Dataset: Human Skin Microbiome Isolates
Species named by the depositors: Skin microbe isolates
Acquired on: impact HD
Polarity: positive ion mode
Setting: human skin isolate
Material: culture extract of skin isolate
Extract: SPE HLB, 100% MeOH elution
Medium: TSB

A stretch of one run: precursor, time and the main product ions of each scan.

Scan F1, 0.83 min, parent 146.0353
[(89.006,6), (90.015,6), (91.022,100), (115.026,22), (117.029,81), (118.037,50), (119.038,8), (129.023,6), (143.047,34), (144.055,34)]

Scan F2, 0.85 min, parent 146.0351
[(89.005,9), (90.014,8), (91.022,100), (115.026,33), (116.031,12), (117.029,78), (118.037,52), (142.039,7), (143.047,37), (144.055,34)]

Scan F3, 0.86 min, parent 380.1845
[(84.010,4), (86.063,13), (95.028,4), (110.042,100), (111.045,6), (136.049,6), (156.053,86), (157.054,7), (197.108,20), (380.184,14)]

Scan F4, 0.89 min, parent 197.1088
[(70.030,59), (98.029,100), (98.944,26), (124.085,48), (132.933,37), (150.944,21), (154.049,90), (169.111,21), (195.093,26), (197.108,37)]

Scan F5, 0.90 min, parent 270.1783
[(98.029,36), (113.079,10), (138.102,12), (141.078,14), (166.100,17), (183.128,87), (184.131,9), (211.126,100), (212.128,9), (270.179,19)]

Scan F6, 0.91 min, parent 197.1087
[(70.029,74), (98.029,100), (98.945,37), (124.084,48), (132.932,38), (141.112,21), (150.945,24), (154.051,98), (195.092,33), (197.109,39)]

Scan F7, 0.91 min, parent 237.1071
[(84.046,5), (98.945,9), (103.024,14), (118.036,5), (119.044,13), (120.053,100), (121.055,5), (146.997,5), (166.063,8), (177.011,5)]

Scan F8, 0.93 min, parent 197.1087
[(70.030,40), (98.029,57), (98.945,19), (124.085,33), (132.931,19), (150.946,24), (154.050,100), (169.111,17), (195.094,19), (197.107,26)]

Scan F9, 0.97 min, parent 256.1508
[(70.030,64), (84.048,34), (127.060,59), (129.076,47), (130.060,38), (130.975,30), (147.088,58), (155.058,28), (195.093,33), (244.149,100)]

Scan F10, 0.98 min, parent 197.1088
[(70.029,42), (98.029,47), (98.945,30), (124.085,40), (132.931,25), (150.944,23), (154.049,100), (169.112,18), (195.092,18), (197.108,25)]

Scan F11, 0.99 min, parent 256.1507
[(70.030,100), (84.048,44), (98.944,49), (127.060,71), (129.076,42), (130.061,55), (147.089,62), (195.093,35), (197.109,29), (244.149,98)]

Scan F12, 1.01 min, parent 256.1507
[(70.029,100), (84.048,42), (98.944,32), (127.059,58), (129.075,37), (130.060,63), (147.089,52), (155.058,37), (183.129,28), (244.150,87)]

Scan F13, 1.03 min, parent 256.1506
[(70.029,99), (84.048,54), (98.946,29), (127.059,89), (129.075,56), (130.060,78), (147.087,87), (155.057,41), (183.127,47), (244.150,100)]

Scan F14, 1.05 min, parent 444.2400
[(70.030,10), (86.064,15), (127.060,7), (130.023,20), (147.053,50), (173.107,36), (227.086,9), (230.098,9), (244.113,100), (245.118,12)]

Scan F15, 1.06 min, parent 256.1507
[(70.030,100), (84.048,35), (98.944,25), (127.059,66), (129.076,43), (130.059,45), (147.088,50), (155.057,27), (183.129,28), (244.150,84)]

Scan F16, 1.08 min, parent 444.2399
[(70.030,17), (86.064,6), (129.076,10), (130.023,18), (147.051,43), (173.106,18), (227.087,7), (230.095,7), (244.114,100), (245.119,7)]

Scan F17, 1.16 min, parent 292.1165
[(110.043,7), (120.053,10), (130.039,11), (132.053,9), (136.049,8), (144.057,15), (146.035,48), (159.068,15), (170.039,12), (188.050,100)]

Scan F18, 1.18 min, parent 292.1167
[(118.036,10), (130.040,8), (132.055,16), (136.051,9), (144.056,22), (146.035,69), (159.069,17), (170.038,10), (188.050,100), (189.054,13)]

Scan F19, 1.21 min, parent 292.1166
[(118.037,11), (130.038,12), (132.054,11), (136.051,10), (144.056,16), (146.035,58), (159.069,21), (170.038,11), (188.050,100), (189.054,10)]

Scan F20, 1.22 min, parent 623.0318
[(331.943,13), (393.963,25), (413.971,16), (415.966,14), (455.982,22), (475.990,24), (477.985,38), (540.004,100), (558.015,35), (623.032,80)]

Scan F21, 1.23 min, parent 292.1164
[(118.036,9), (120.053,10), (130.038,13), (132.054,11), (136.049,9), (144.055,12), (146.035,48), (159.069,15), (170.038,11), (188.050,100)]

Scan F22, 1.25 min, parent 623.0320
[(331.944,14), (393.964,26), (413.970,15), (415.966,14), (455.983,20), (475.989,22), (477.985,39), (540.004,100), (558.014,33), (623.032,77)]

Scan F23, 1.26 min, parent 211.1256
[(70.030,54), (86.064,33), (98.029,32), (114.063,52), (122.995,21), (138.101,67), (154.049,100), (155.129,20), (183.127,33), (211.124,58)]

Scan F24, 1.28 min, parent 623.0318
[(331.943,15), (393.963,25), (413.970,16), (415.967,14), (455.982,22), (475.989,22), (477.985,39), (540.004,100), (558.015,33), (623.031,80)]

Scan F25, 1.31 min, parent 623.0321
[(331.944,13), (393.963,25), (413.971,15), (415.967,15), (455.983,21), (475.989,25), (477.985,41), (540.004,100), (558.015,34), (623.031,86)]

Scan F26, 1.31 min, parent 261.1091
[(70.029,19), (91.022,18), (98.945,33), (107.019,100), (116.958,12), (120.053,12), (136.050,59), (148.988,12), (154.049,34), (155.058,23)]

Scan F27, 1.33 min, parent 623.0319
[(331.944,14), (393.963,26), (413.970,16), (415.966,15), (455.982,19), (475.990,25), (477.985,40), (540.004,100), (558.015,35), (623.032,82)]

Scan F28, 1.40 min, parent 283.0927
[(70.030,7), (98.945,13), (110.041,12), (112.962,13), (130.975,100), (134.970,7), (148.988,73), (167.000,37), (191.003,36), (209.015,20)]

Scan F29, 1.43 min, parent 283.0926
[(98.945,15), (100.960,7), (110.043,10), (112.962,15), (120.053,6), (130.975,100), (148.987,69), (166.999,28), (191.002,38), (209.013,27)]

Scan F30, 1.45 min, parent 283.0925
[(70.029,8), (98.945,12), (100.961,8), (110.043,10), (112.964,8), (130.975,100), (148.988,73), (167.000,29), (191.002,34), (209.017,18)]
